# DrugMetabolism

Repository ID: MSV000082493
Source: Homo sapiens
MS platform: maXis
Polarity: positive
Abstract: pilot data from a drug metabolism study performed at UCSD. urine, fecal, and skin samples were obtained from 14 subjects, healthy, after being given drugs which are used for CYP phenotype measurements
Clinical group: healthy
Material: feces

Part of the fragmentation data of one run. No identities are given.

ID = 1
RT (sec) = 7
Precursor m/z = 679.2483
m/e          intensity
306.951      60
337.101      351
338.140      60
339.109      60
365.137      1000
366.139      335
372.801      56
454.782      63
494.846      138
513.142      113
536.038      72
538.934      66
547.654      60
554.746      53
555.390      75
558.580      66
579.772      78
583.531      60
620.891      63
620.959      53
622.032      53
652.737      72

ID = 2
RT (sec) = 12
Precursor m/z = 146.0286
m/e          intensity
77.071       73
78.059       161
80.056       198
84.077       711
86.055       68
90.058       152
91.068       416
92.058       68
93.065       123
97.026       286
103.026      95
105.066      504
113.064      68
114.071      1000
115.036      239
115.062      70
123.077      611
126.090      143
127.036      132
129.123      89
130.086      309
140.110      70

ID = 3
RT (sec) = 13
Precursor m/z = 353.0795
m/e          intensity
191.088      94
218.984      165
219.038      96
228.126      66
228.963      80
234.962      132
236.904      127
237.986      68
242.154      78
244.084      80
248.943      68
251.058      82
255.055      122
271.032      96
287.156      78
288.710      99
300.062      78
309.972      80
312.982      71
333.165      120
348.940      240
353.080      1000

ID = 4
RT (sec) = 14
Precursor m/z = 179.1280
m/e          intensity
82.012       8
84.076       76
85.061       17
85.084       15
88.036       35
91.018       20
100.076      9
113.058      14
116.080      42
125.085      9
130.085      15
134.045      9
142.083      10
148.112      19
152.070      55
153.061      7
156.110      28
161.115      8
162.071      23
169.092      16
170.122      38
179.128      1000

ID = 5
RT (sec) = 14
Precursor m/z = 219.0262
m/e          intensity
84.035       101
97.024       91
105.027      149
119.013      110
127.035      156
128.994      110
130.084      219
132.063      137
140.082      152
148.061      323
154.083      104
160.019      183
161.028      94
163.043      104
177.027      98
191.052      116
200.095      131
201.086      232
209.046      107
210.055      137
210.088      94
219.027      1000

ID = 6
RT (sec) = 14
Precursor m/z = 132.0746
m/e          intensity
87.050       9
90.051       150
98.058       10
105.022      9
114.089      133
115.083      18
118.038      7
130.013      6
132.075      1000

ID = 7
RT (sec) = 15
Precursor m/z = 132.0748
m/e          intensity
76.033       7
84.038       7
85.034       9
86.000       9
90.051       196
91.048       6
100.077      8
110.016      7
114.067      8
114.089      114
115.084      12
116.068      11
121.005      10
129.038      11
132.074      1000

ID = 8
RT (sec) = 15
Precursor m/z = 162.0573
m/e          intensity
88.034       6
97.025       9
99.023       9
102.050      13
116.005      7
116.050      224
117.052      9
118.050      7
120.009      103
120.061      7
122.006      8
141.030      9
144.066      8
145.028      41
162.057      1000

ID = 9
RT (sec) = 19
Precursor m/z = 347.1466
m/e          intensity
136.064      77
162.060      59
172.978      32
186.096      42
191.019      30
200.078      47
201.055      35
209.094      40
215.115      30
230.103      39
241.084      33
265.784      34
269.991      33
270.058      53
288.122      30
303.121      88
304.124      39
312.113      44
328.131      71
329.124      30
331.156      45
347.147      1000

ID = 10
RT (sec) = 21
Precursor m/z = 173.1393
m/e          intensity
113.105      96
114.088      163
127.036      21
128.061      21
131.117      16
151.014      16
155.102      19
156.110      144
157.064      20
162.015      15
164.094      13
173.140      1000

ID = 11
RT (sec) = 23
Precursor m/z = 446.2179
m/e          intensity
86.092       179
124.037      25
132.100      1000
133.103      105
134.107      40
149.060      90

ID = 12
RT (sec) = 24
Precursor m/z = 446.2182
m/e          intensity
86.093       230
132.101      1000
133.104      62
149.057      104
150.074      29
204.033      22
392.688      25

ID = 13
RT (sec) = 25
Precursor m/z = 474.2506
m/e          intensity
86.082       68
132.101      1000
140.985      71
163.075      303
173.046      57
193.048      65
202.990      57
203.102      82
207.993      79
222.001      62
231.042      68
233.973      62
270.099      65
299.115      88
311.165      62
337.105      224
364.075      71
374.020      94
377.066      68
399.730      68
457.949      59
471.715      85

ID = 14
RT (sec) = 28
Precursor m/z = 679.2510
m/e          intensity
148.011      42
149.059      41
326.166      60
337.103      303
337.152      53
338.113      94
341.987      42
365.137      1000
366.136      181
389.038      35
427.986      44
435.982      41
438.867      39
461.534      46
490.562      42
504.462      41
506.537      62
523.193      42
556.150      51
572.048      41
582.056      39
596.927      48

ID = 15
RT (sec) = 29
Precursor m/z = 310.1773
m/e          intensity
98.059       65
126.051      70
129.113      72
147.077      70
150.069      75
171.026      54
185.052      51
195.093      54
195.112      107
209.113      54
213.123      723
214.131      168
214.930      63
231.078      58
252.094      61
270.931      54
276.051      61
276.204      77
282.054      79
291.137      79
295.163      58
310.176      1000

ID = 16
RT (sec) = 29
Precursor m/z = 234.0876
m/e          intensity
96.058       119
107.043      114
122.059      297
124.992      163
140.043      1000
141.028      124
142.028      173
162.059      139
163.026      109
163.102      183
173.101      134
189.067      233
193.969      114
198.079      114
207.052      129
207.998      198
209.946      114
210.961      124
211.939      139
217.056      158
217.126      119
225.089      154

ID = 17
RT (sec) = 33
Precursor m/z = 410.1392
m/e          intensity
168.024      79
191.074      73
198.897      88
204.068      1000
206.062      91
235.095      85
246.990      69
255.999      73
262.133      57
276.029      69
289.023      123
314.207      60
342.093      50
347.105      82
365.897      63
392.107      57
393.147      132
395.140      60
410.135      259

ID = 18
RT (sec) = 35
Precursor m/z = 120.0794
m/e          intensity
118.116      29
120.079      1000

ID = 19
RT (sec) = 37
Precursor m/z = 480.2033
m/e          intensity
120.077      147
121.080      58
149.061      94
166.085      1000
167.088      106
168.060      36
215.121      23
289.017      23
296.093      32
313.891      30
320.028      35
334.118      20
335.061      27
337.113      25
350.025      21
362.006      23
382.080      23
411.473      26
461.165      24
462.187      42

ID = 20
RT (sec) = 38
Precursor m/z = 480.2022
m/e          intensity
119.832      25
120.075      151
121.083      31
149.059      76
166.086      1000
167.087      193
186.989      30
197.002      25
199.104      24
223.098      23
265.957      24
275.013      25
280.072      30
329.145      23
364.138      25
412.730      37
418.949      30
434.123      22
437.055      52
438.238      36
451.108      30
462.141      22

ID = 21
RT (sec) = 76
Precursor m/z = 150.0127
m/e          intensity
84.051       350
89.938       282
105.032      699
128.011      272
130.977      223
131.997      301
150.012      1000

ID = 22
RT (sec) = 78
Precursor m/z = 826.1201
m/e          intensity
188.071      258
205.077      42
205.099      180
207.067      55
365.132      33
433.989      37
455.987      48
467.533      42
488.676      66
494.026      70
523.163      42
529.457      57
540.011      41
551.883      37
622.029      1000
623.031      221
624.030      48
625.616      41
654.959      52
662.888      33
664.638      48
681.002      57

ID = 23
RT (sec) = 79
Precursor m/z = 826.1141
m/e          intensity
146.063      28
159.100      32
165.098      26
188.072      122
205.096      154
206.101      29
267.936      21
449.524      31
467.982      25
524.524      27
622.028      1000
623.022      260
624.037      27
644.332      22
652.609      22
677.497      22
705.189      27
716.900      26
756.932      29
781.034      28
794.939      27
798.934      23

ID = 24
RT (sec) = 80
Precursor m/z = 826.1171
m/e          intensity
188.072      89
203.050      24
205.097      231
405.017      27
460.212      39
500.948      25
520.536      23
556.061      23
602.428      22
612.047      22
621.865      24
622.028      1000
623.032      175
624.031      35
644.006      30
704.135      24
715.307      26

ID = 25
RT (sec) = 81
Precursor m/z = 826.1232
m/e          intensity
188.065      114
201.070      37
205.096      429
206.104      34
413.962      34
424.947      39
440.006      27
476.007      37
540.008      44
558.015      39
585.922      33
622.028      1000
622.117      38
622.948      26
623.031      215
624.002      34
624.047      31
626.935      31
634.163      26
644.052      36
646.511      38
657.030      28

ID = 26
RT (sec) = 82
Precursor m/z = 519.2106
m/e          intensity
142.943      54
146.061      90
147.059      65
188.070      1000
188.923      45
189.073      124
205.094      794
221.013      68
279.066      62
286.073      45
312.194      65
337.114      124
360.018      88
381.075      76
408.021      59
418.373      68
422.719      59
450.746      48
517.013      54

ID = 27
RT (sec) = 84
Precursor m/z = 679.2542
m/e          intensity
252.962      50
316.845      103
317.965      40
332.987      55
337.105      442
363.252      65
365.094      45
365.137      1000
366.009      85
366.140      246
366.863      45
366.956      53
369.123      55
432.030      68
479.892      65
491.025      48
500.239      50
506.010      60
530.631      45
623.053      50
629.857      73
634.201      60

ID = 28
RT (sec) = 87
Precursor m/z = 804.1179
m/e          intensity
181.088      59
183.101      1000
184.097      146
372.864      59
395.870      54
407.009      78
413.382      97
460.525      62
528.197      59
552.800      51
563.759      59
576.433      65
587.856      62
588.206      62
644.009      222
652.256      62
679.364      51
690.049      57
699.410      95
737.799      65
762.001      51
782.185      73

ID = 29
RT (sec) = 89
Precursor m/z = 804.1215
m/e          intensity
165.091      36
183.099      1000
184.100      137
186.947      29
201.112      24
332.959      25
406.956      39
455.520      29
464.950      27
471.965      47
528.907      23
548.854      41
550.341      25
563.975      28
644.007      182
644.575      25
645.008      40
646.017      27
649.849      25
667.434      28
673.425      27
684.434      24

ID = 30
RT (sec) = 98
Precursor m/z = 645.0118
m/e          intensity
232.006      192
316.149      223
334.811      246
337.114      162
340.076      131
372.969      208
391.084      123
434.930      177
449.526      162
514.966      392
556.884      123
590.513      123
595.038      139
598.040      192
603.034      131
623.051      146
645.015      1000

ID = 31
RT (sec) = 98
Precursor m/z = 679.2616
m/e          intensity
271.943      65
337.104      659
365.135      1000
366.143      359
367.011      100
367.134      69
369.057      93
391.969      128
432.763      83
447.494      103
454.675      62
476.929      107
521.137      69
531.911      110
540.992      121
555.065      86
556.943      69
567.052      59
607.093      72
622.024      69
623.040      55
644.023      72

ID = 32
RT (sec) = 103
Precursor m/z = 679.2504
m/e          intensity
337.104      686
338.108      292
339.107      62
362.134      45
365.138      1000
366.138      312
367.133      48
368.658      45
415.034      110
422.931      62
423.000      48
439.417      57
472.879      48
482.928      45
485.120      71
486.883      51
517.875      74
530.939      71
539.831      51
549.437      76
599.037      113

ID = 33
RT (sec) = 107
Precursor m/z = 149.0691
m/e          intensity
105.031      1000
132.001      182
137.029      202

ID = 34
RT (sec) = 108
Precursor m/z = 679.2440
m/e          intensity
222.103      35
227.063      39
269.034      39
331.090      43
337.106      288
338.106      69
365.136      1000
366.138      180
406.029      50
467.057      39
468.997      43
495.533      56
525.413      41
553.388      54
563.867      39
584.007      39
590.986      76
608.975      37
611.872      54
612.352      41
612.954      37
663.818      35

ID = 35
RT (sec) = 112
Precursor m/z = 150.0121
m/e          intensity
100.015      418
105.031      1000
110.972      509
132.003      418
147.933      291

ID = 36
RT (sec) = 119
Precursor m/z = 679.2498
m/e          intensity
167.075      57
233.039      48
255.118      35
267.151      37
337.107      438
338.102      82
345.059      48
365.139      1000
366.142      328
413.961      38
428.827      37
449.370      35
470.896      38
479.043      38
480.585      89
518.488      38
546.989      53
547.627      47
560.664      48
599.786      43
619.942      50
639.069      42

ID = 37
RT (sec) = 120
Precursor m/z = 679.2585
m/e          intensity
134.005      60
147.065      60
195.066      47
228.843      49
296.919      47
337.107      660
338.110      173
356.161      49
365.135      1000
366.144      385
367.147      66
373.906      43
394.897      54
415.034      49
424.043      58
481.662      54
483.007      76
510.546      58
514.611      47
573.335      70
661.144      54
676.282      49

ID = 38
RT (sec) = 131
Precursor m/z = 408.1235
m/e          intensity
146.052      53
180.047      61
180.080      65
184.041      67
213.070      318
253.064      262
269.065      120
279.042      339
280.048      50
297.057      1000
298.057      117
299.054      51
313.115      50
329.108      50
347.106      383
348.100      61
357.107      62
363.099      67
364.139      70
373.088      107
391.102      120
408.123      69

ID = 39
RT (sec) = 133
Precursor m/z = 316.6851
m/e          intensity
105.010      22
105.031      57
149.034      44
149.058      1000
150.062      158
150.088      27
201.125      24
215.138      36
217.133      31
239.029      34
245.139      24
271.080      27
277.140      34
285.954      22
298.678      31
308.187      24
315.172      22

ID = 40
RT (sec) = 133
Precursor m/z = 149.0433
m/e          intensity
88.019       234
90.019       421
105.031      1000
127.127      215
130.961      159

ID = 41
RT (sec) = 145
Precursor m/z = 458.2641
m/e          intensity
162.054      87
206.119      90
221.131      96
222.116      90
222.129      124
233.083      79
241.062      90
265.018      104
271.031      211
272.033      183
276.208      141
278.980      84
280.148      73
296.969      87
311.212      84
316.125      84
341.100      98
348.025      73
416.086      93
417.085      81
437.167      104
458.264      1000

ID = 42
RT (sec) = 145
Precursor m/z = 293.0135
m/e          intensity
105.035      105
110.008      134
125.089      79
131.083      66
160.987      75
181.081      79
204.056      125
213.071      59
228.072      85
250.166      75
269.997      56
274.116      56
276.900      59
278.167      69
291.050      75
293.016      1000

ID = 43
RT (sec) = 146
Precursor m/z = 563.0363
m/e          intensity
173.061      118
176.962      102
210.064      90
240.071      99
251.119      87
271.032      124
293.013      1000
294.007      93
295.008      173
327.187      87
332.057      105
337.105      223
394.197      102
409.099      146
423.659      105
433.090      118
434.723      87
455.043      115
506.547      102
529.099      99
546.160      158
552.632      90

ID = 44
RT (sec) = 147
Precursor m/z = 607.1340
m/e          intensity
170.060      74
182.011      46
184.049      49
257.085      48
269.068      62
290.134      51
293.055      49
295.154      51
299.144      44
337.105      1000
338.099      177
343.014      57
397.099      46
402.161      49
452.702      46
454.763      49
475.058      53
481.706      57
507.123      55
535.632      44
540.481      62
564.739      60

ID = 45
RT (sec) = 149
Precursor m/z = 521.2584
m/e          intensity
88.040       100
194.104      76
201.117      103
228.192      82
234.130      91
241.139      82
251.163      91
267.155      136
269.079      76
279.126      94
286.109      109
296.126      82
337.106      148
349.188      76
352.207      85
408.012      85
461.162      82
487.189      94
504.769      85
515.168      91
519.218      88
521.254      1000

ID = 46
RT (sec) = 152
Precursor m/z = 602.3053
m/e          intensity
194.155      98
206.119      91
247.100      88
271.128      91
289.051      91
304.077      91
311.184      98
331.155      94
337.101      119
365.139      198
388.667      98
411.249      88
426.143      91
428.670      101
452.446      140
537.294      162
544.573      94
548.274      146
554.645      101
566.281      131
597.139      107
602.313      1000

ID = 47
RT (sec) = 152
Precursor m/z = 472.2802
m/e          intensity
80.949       64
121.036      58
159.092      55
181.048      62
206.120      367
211.033      89
231.053      95
236.128      75
277.194      111
281.094      64
304.039      62
306.213      77
307.216      93
328.146      66
337.953      62
343.009      77
410.101      71
412.098      97
440.894      62
455.254      82
460.088      66
472.278      1000

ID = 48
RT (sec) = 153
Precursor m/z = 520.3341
m/e          intensity
85.022       178
89.055       556
114.066      194
133.084      483
139.112      167
175.097      139
177.112      178
219.101      250
221.113      178
237.985      156
249.109      139
267.103      189
267.153      233
281.154      161
337.105      617
346.120      211
370.122      167
451.508      144
462.113      161
503.308      1000
504.308      256
520.341      783

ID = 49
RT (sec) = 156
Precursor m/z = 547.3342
m/e          intensity
87.043       93
89.057       549
131.068      198
133.084      568
134.085      105
143.073      114
175.095      154
177.110      309
221.134      238
233.078      102
265.164      182
337.108      574
338.104      383
351.130      102
365.131      120
429.314      114
453.118      114
526.731      105
535.773      130
545.203      340
545.274      179
547.339      1000

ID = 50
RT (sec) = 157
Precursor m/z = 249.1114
m/e          intensity
132.964      80
134.104      47
144.079      52
159.079      69
175.070      77
179.002      83
180.081      47
188.125      94
192.075      44
193.059      61
203.148      86
204.062      47
204.099      55
215.066      61
216.050      44
216.176      91
218.100      66
230.963      86
233.030      108
249.114      1000

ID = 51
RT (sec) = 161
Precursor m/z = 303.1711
m/e          intensity
119.024      40
121.079      34
124.073      76
131.084      29
142.086      96
149.057      33
180.100      1000
181.092      42
182.101      31
188.094      143
191.107      33
204.211      32
212.112      30
242.098      30
244.145      41
256.195      32
268.141      56
272.073      30
280.185      41
296.128      34
298.189      38
303.171      159

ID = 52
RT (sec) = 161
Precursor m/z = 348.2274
m/e          intensity
122.040      39
124.079      55
161.063      31
180.102      872
181.103      119
205.060      27
233.148      45
237.076      27
246.084      26
252.053      28
254.114      36
255.116      38
263.007      31
287.141      36
288.728      31
289.147      29
302.154      89
303.172      1000
304.175      202
305.166      33
331.126      38
346.226      65

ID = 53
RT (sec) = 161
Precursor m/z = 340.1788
m/e          intensity
88.044       34
105.027      69
109.098      37
163.040      50
163.074      240
180.073      35
181.043      42
196.062      37
197.107      42
214.998      38
221.119      45
266.110      46
279.117      39
283.029      53
288.060      52
319.049      34
320.112      37
326.876      42
337.669      46
338.067      52
338.109      1000
340.182      190

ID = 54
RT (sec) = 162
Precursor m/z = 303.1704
m/e          intensity
124.072      77
127.040      40
132.024      34
134.092      37
155.096      40
168.123      45
180.101      1000
181.105      169
212.079      52
229.049      38
239.154      36
241.085      56
241.124      41
243.155      37
249.151      44
250.094      97
257.976      37
258.107      53
272.172      38
274.115      51
293.008      60
303.170      151

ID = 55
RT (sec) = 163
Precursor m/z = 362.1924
m/e          intensity
124.078      49
126.083      33
133.061      47
163.075      91
205.066      34
213.126      54
247.057      34
252.030      59
256.079      41
261.109      64
262.037      46
278.966      44
297.110      34
299.252      34
301.121      38
306.215      38
307.198      46
322.161      34
326.141      54
359.686      51
360.184      36
362.190      1000

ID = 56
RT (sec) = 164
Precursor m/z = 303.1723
m/e          intensity
124.075      113
130.068      66
132.027      93
132.056      53
160.047      58
179.041      73
180.101      1000
181.105      135
183.061      46
184.142      55
193.072      51
194.957      58
201.110      55
208.025      73
209.117      60
226.153      62
238.875      53
255.063      55
256.196      108
284.193      49
298.341      51
303.170      281

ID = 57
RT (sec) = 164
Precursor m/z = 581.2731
m/e          intensity
265.142      41
267.157      1000
268.163      125
269.165      28
337.106      181
579.233      22

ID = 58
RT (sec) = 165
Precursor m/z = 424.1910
m/e          intensity
113.033      23
121.095      22
147.109      23
167.070      55
177.087      25
180.101      600
181.103      93
233.131      27
251.117      38
252.126      23
267.054      26
297.185      35
299.108      62
303.172      1000
304.171      91
304.201      31
309.938      33
345.170      23
353.130      27
362.087      25
393.160      27
415.211      31

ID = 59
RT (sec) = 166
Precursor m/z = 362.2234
m/e          intensity
89.054       532
122.027      452
130.119      226
133.024      258
133.085      573
163.074      1000
177.113      379
195.136      452
207.107      266
210.161      234
217.094      210
220.087      266
223.128      355
241.112      210
283.062      258
291.198      347
304.137      314
327.128      331
329.181      226
332.150      339
345.049      226
360.164      306

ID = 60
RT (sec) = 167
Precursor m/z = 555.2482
m/e          intensity
180.100      283
303.172      1000
304.170      111
337.107      134
347.125      95
349.184      136
365.140      458
366.142      143
387.059      98
394.141      170
395.137      93
396.157      84
412.150      698
413.154      100
415.181      98
518.332      84
519.219      127
537.250      125
538.234      93
545.317      102
552.179      86
553.271      129

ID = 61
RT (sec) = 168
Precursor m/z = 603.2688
m/e          intensity
158.099      113
180.107      153
209.051      120
232.110      133
245.074      223
263.085      133
290.169      117
290.204      100
318.054      100
333.131      127
337.103      253
338.118      100
355.216      110
366.137      123
415.165      1000
416.167      250
417.176      113
454.478      147
475.266      100
485.291      113
569.200      277
577.286      180

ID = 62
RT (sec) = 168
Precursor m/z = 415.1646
m/e          intensity
89.056       519
166.090      341
175.098      202
199.121      144
210.894      144
220.134      625
237.154      221
245.072      529
249.170      144
250.147      264
251.146      274
255.066      135
260.108      135
261.047      202
267.168      735
281.081      216
309.174      154
362.848      154
365.105      144
397.075      144
406.729      178
415.167      1000

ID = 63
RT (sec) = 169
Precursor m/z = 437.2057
m/e          intensity
132.098      52
138.083      51
144.010      56
155.109      56
180.101      73
207.077      49
217.019      51
284.092      49
335.132      70
352.175      59
354.104      52
367.074      45
372.172      45
378.105      65
381.151      61
394.205      54
414.202      45
420.167      56
435.162      51
435.208      89
435.248      103
437.204      1000
